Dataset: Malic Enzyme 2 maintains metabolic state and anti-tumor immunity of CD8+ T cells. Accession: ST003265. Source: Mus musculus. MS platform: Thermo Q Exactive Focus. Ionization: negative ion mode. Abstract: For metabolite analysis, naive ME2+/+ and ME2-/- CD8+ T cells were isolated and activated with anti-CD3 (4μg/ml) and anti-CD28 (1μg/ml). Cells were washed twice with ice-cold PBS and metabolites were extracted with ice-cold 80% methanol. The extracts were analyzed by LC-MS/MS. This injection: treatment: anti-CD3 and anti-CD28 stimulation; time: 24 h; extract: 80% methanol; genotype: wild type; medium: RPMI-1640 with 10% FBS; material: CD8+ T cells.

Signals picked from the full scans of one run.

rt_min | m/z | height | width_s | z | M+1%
2.18 | 281.122 | 2.8e5 | 6 | - | -
2.18 | 281.143 | 2.6e5 | 5 | - | -
2.18 | 214.833 | 1.6e5 | 6 | - | -
2.18 | 241.087 | 1.4e5 | 5 | - | -
2.20 | 132.868 | 4.1e5 | 21 | - | -
2.20 | 130.931 | 3.0e5 | 13 | - | -
2.20 | 817.504 | 2.6e5 | 9 | 1 | 61
2.20 | 212.003 | 1.4e5 | 5 | - | -
2.21 | 146.966 | 1.4e6 | 9 | - | -
2.21 | 123.902 | 7.4e5 | 6 | - | -
2.21 | 125.901 | 2.7e5 | 19 | - | -
2.21 | 134.865 | 2.5e5 | 12 | - | -
2.21 | 125.899 | 2.3e5 | 6 | - | -
2.21 | 158.871 | 2.3e5 | 7 | - | -
2.21 | 213.964 | 1.8e5 | 5 | - | -
2.21 | 127.897 | 1.3e5 | 8 | - | -
2.23 | 236.097 | 3.7e5 | 6 | - | -
2.23 | 193.911 | 3.6e5 | 10 | - | -
2.23 | 188.940 | 2.4e5 | 21 | - | -
2.23 | 304.771 | 1.4e5 | 9 | - | -
2.24 | 156.955 | 1.4e5 | 19 | - | -
2.26 | 215.838 | 1.3e6 | 7 | - | -
2.26 | 217.836 | 5.6e5 | 7 | - | -
2.26 | 141.924 | 5.3e5 | 222 | - | -
2.26 | 224.804 | 4.5e5 | 9 | - | -
2.26 | 162.960 | 2.2e5 | 22 | - | -
2.27 | 353.050 | 3.5e5 | 10 | 1 | 20
2.27 | 226.802 | 2.2e5 | 8 | - | -
2.27 | 242.013 | 1.5e5 | 6 | - | -
2.29 | 160.897 | 1.8e6 | 5 | - | -
2.29 | 76.970 | 1.8e6 | 7 | - | -
2.29 | 162.894 | 1.8e6 | 6 | - | -
2.29 | 112.986 | 1.4e6 | 85 | - | -
2.29 | 172.958 | 1.3e6 | 39 | - | -
2.29 | 196.995 | 9.5e5 | 17 | - | -
2.29 | 164.891 | 5.8e5 | 7 | - | -
2.29 | 119.947 | 4.6e5 | 10 | - | -
2.29 | 92.928 | 3.5e5 | 6 | - | -
2.29 | 122.898 | 3.2e5 | 7 | - | -
2.29 | 218.977 | 1.9e5 | 24 | - | -
